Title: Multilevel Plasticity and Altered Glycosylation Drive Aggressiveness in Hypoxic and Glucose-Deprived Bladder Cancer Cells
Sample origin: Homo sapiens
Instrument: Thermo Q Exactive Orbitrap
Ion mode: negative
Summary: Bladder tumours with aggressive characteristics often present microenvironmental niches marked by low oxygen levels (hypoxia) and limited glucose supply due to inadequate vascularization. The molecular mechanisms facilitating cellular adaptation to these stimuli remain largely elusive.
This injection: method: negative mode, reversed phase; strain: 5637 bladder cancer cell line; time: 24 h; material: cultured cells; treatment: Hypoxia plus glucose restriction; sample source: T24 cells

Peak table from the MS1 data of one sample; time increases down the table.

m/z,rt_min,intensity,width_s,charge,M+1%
173.8286,12.37,5.6e4,14,-,-
185.0326,12.37,5.3e4,31,-,-
347.9907,12.37,4.2e4,12,-,-
429.3347,12.39,1.7e5,7,-,-
402.3155,12.39,6.9e4,5,-,-
412.3445,12.41,2.4e5,9,-,-
188.0323,12.41,4.6e4,8,-,-
269.2494,12.41,4.5e4,11,-,-
143.8949,12.44,9.5e4,29,-,-
162.8657,12.44,6.3e4,50,-,-
116.9332,12.46,8.4e4,13,-,-
366.9857,12.46,6.5e4,76,-,-
137.0348,12.48,5.0e4,11,-,-
183.0423,12.48,4.4e4,22,-,-
183.9918,12.50,2.1e5,224,-,-
182.9968,12.50,5.0e4,24,-,-
163.0256,12.50,4.7e4,12,-,-
850.5627,12.52,5.1e4,14,-,-
267.1447,12.52,4.8e4,7,-,-
112.9889,12.52,4.6e4,13,-,-
182.9807,12.52,4.4e4,17,-,-
571.4712,12.54,2.9e5,13,-,-
582.5124,12.54,2.2e5,16,1,37
143.8954,12.54,1.4e5,27,-,-
380.6869,12.54,1.4e5,14,-,-
182.9852,12.54,1.0e5,14,-,-
522.3241,12.54,7.3e4,24,-,-
544.4520,12.54,7.2e4,8,-,-
554.4805,12.54,6.3e4,7,-,-
127.9243,12.57,8.2e4,56,-,-
305.2166,12.57,5.7e4,16,-,-
572.4842,12.59,2.8e5,18,1,41
132.9911,12.59,2.5e5,224,-,-
506.6982,12.61,1.1e5,42,-,-
156.9911,12.61,6.3e4,14,-,-
381.1882,12.61,4.2e4,10,-,-
381.2330,12.68,3.7e5,20,1,21
248.0157,12.68,7.3e4,274,-,-
507.1997,12.68,7.0e4,24,-,-
273.0211,12.68,5.0e4,20,-,-
247.8827,12.68,5.0e4,18,-,-
188.0212,12.68,4.5e4,12,-,-
321.2116,12.70,4.4e5,18,1,18
509.2902,12.70,1.7e5,30,-,-
127.9264,12.70,9.1e4,58,-,-
222.0060,12.70,8.2e4,27,-,-
514.7123,12.70,7.2e4,31,-,-
175.8813,12.70,5.4e4,25,-,-
167.8772,12.72,5.4e5,253,-,-
116.9333,12.72,9.3e4,16,-,-
114.9254,12.72,7.9e4,93,-,-
169.8769,12.74,4.8e5,251,-,-
508.2078,12.74,2.1e5,35,2,58
278.8210,12.74,2.0e5,35,-,-
143.8953,12.74,1.5e5,21,-,-
228.8580,12.74,1.4e5,38,-,-
182.9851,12.74,1.1e5,146,-,-
536.7002,12.74,6.1e4,5,-,-
258.8348,12.76,5.5e5,33,-,-
477.7044,12.76,3.2e5,43,2,48
505.2298,12.76,2.9e5,37,-,-
490.7123,12.76,2.8e5,48,-,-
520.7141,12.76,1.9e5,35,2,65
290.8072,12.76,1.7e5,37,-,-
523.6924,12.76,1.0e5,44,2,61
143.8828,12.76,9.8e4,9,-,-
493.6907,12.76,9.1e4,46,-,-
224.8780,12.76,7.4e4,35,-,-
516.7284,12.76,6.4e4,30,-,-
199.9152,12.76,5.7e4,9,-,-
310.7934,12.78,2.0e5,41,-,-
201.8767,12.81,4.9e5,56,-,-
176.8727,12.81,2.8e5,37,-,-
257.8383,12.81,1.2e5,29,-,-
335.2968,12.81,7.2e4,5,-,-
210.8493,12.81,7.0e4,21,-,-
142.0150,12.81,4.9e4,26,-,-
224.0217,12.83,1.8e5,31,-,-
224.8573,12.83,1.5e5,7,-,-
145.9050,12.83,1.3e5,46,-,-
529.6441,12.83,7.6e4,12,-,-
322.7792,12.83,6.6e4,29,-,-
233.8492,12.83,5.0e4,14,-,-
507.7062,12.85,3.9e5,35,-,-
425.2594,12.85,2.0e5,22,-,-
901.5357,12.85,1.6e5,20,1,57
113.9247,12.85,1.2e5,37,-,-
166.9933,12.85,1.1e5,224,-,-
116.9332,12.85,9.7e4,8,-,-
141.9370,12.85,9.7e4,27,-,-
461.7632,12.85,7.0e4,23,-,-
168.9890,12.85,5.4e4,10,-,-
81.9520,12.87,5.6e5,43,-,-
111.9463,12.87,4.4e5,44,-,-
139.9374,12.87,3.8e5,31,-,-
97.9115,12.87,2.7e5,33,-,-
133.9440,12.87,2.7e5,50,-,-
109.9411,12.87,1.9e5,31,-,-
138.9402,12.87,1.3e5,29,-,-
179.8649,12.87,1.3e5,31,-,-
137.9320,12.87,9.4e4,51,-,-
80.9556,12.87,8.5e4,38,-,-
136.9416,12.87,8.1e4,34,-,-
217.8494,12.87,5.3e4,9,-,-
354.7513,12.87,4.6e4,10,-,-
112.9542,12.89,4.4e5,55,-,-
208.8536,12.89,2.4e5,35,-,-
460.7654,12.89,1.3e5,141,-,-
229.9979,12.89,6.7e4,129,-,-
156.9909,12.89,6.6e4,16,-,-
312.7892,12.89,6.5e4,22,-,-
146.8962,12.89,6.0e4,27,-,-
103.0027,12.89,5.5e4,18,-,-
374.7377,12.91,1.5e5,30,-,-
203.8726,12.91,9.3e4,59,-,-
215.9102,12.91,8.0e4,42,-,-
390.7116,12.91,7.5e4,18,-,-
527.7200,12.91,7.3e4,35,-,-
156.0184,12.91,7.1e4,31,-,-
131.0230,12.91,6.7e4,171,-,-
376.7335,12.91,5.1e4,16,-,-
342.7653,12.94,3.9e5,31,-,-
127.9147,12.94,3.3e5,46,-,-
320.7834,12.94,2.1e5,31,-,-
344.7611,12.94,1.4e5,26,-,-
505.7316,12.94,1.3e5,35,-,-
171.9001,12.94,1.2e5,89,-,-
143.9056,12.94,9.5e4,48,-,-
128.9126,12.94,8.8e4,44,-,-
143.9470,12.94,7.8e4,41,-,-
489.2790,12.94,7.6e4,16,-,-
81.9605,12.94,7.2e4,34,-,-
377.2381,12.94,6.2e4,11,-,-
89.9467,12.94,5.9e4,56,-,-
491.3431,12.94,5.8e4,27,-,-
194.9058,12.94,5.1e4,12,-,-
144.9003,12.96,5.6e5,43,-,-
280.5975,12.96,4.0e5,8,2,26
225.8658,12.96,3.5e5,37,-,-
146.9046,12.96,3.0e5,35,-,-
478.7130,12.96,1.8e5,26,2,44
80.9641,12.96,1.8e5,45,-,-
151.9476,12.96,1.7e5,47,-,-
167.9426,12.96,1.7e5,48,-,-
240.8259,12.96,1.6e5,33,-,-
147.8924,12.96,1.6e5,43,-,-
865.5059,12.96,1.5e5,45,-,-
352.7556,12.96,1.3e5,29,-,-
155.0013,12.96,1.3e5,170,-,-
146.0062,12.96,1.3e5,11,-,-
264.6115,12.96,1.2e5,7,-,-
469.2858,12.96,1.0e5,22,-,-
406.7099,12.96,1.0e5,22,-,-
111.9365,12.96,8.6e4,41,-,-
738.5114,12.96,8.5e4,93,-,-
461.2675,12.96,8.2e4,20,-,-
541.7324,12.96,7.8e4,5,-,-
358.7395,12.96,7.7e4,33,-,-
272.7983,12.96,5.1e4,16,-,-
215.0095,12.96,4.9e4,25,-,-
227.8616,12.96,4.9e4,13,-,-
152.0096,12.96,4.8e4,7,-,-
151.0142,12.96,4.3e4,7,-,-
207.8457,12.98,1.5e5,33,-,-
116.9331,12.98,9.2e4,7,-,-
626.5500,12.98,5.2e4,31,-,-
170.0104,12.98,5.0e4,9,-,-
464.6970,12.98,5.0e4,11,-,-
180.9810,12.98,4.9e4,21,-,-
95.9513,13.00,1.6e5,54,-,-
143.9068,13.00,1.5e5,56,-,-
248.8445,13.00,8.2e4,35,-,-
473.2841,13.02,3.2e5,20,1,32
143.9212,13.02,1.5e5,8,-,-
208.9843,13.02,6.5e4,88,-,-
226.8703,13.05,1.3e5,38,-,-
503.7204,13.05,1.1e5,52,2,67
246.8487,13.07,4.4e5,43,-,-
224.8621,13.07,2.1e5,28,-,-
194.8898,13.07,1.8e5,45,-,-
230.8746,13.07,1.5e5,39,-,-
491.2140,13.07,1.5e5,34,-,-
463.2150,13.07,1.1e5,42,-,-
248.9686,13.07,8.6e4,11,-,-
262.8228,13.07,6.6e4,27,-,-
470.7146,13.07,6.1e4,31,-,-
504.7282,13.09,4.7e5,39,-,-
866.5096,13.09,8.3e4,53,-,-
488.7420,13.09,8.2e4,20,-,-
79.9385,13.09,7.4e4,12,-,-
262.0101,13.09,5.5e4,149,-,-
273.0213,13.11,6.3e4,30,-,-
502.7125,13.11,5.8e4,8,-,-
307.9948,13.13,9.3e4,228,-,-
177.0163,13.13,6.5e4,157,-,-
207.0511,13.13,4.8e4,13,-,-
201.0165,13.13,4.7e4,5,-,-
135.9526,13.16,5.4e4,14,-,-
246.8053,13.16,4.7e4,15,-,-
136.8980,13.16,4.5e4,13,-,-
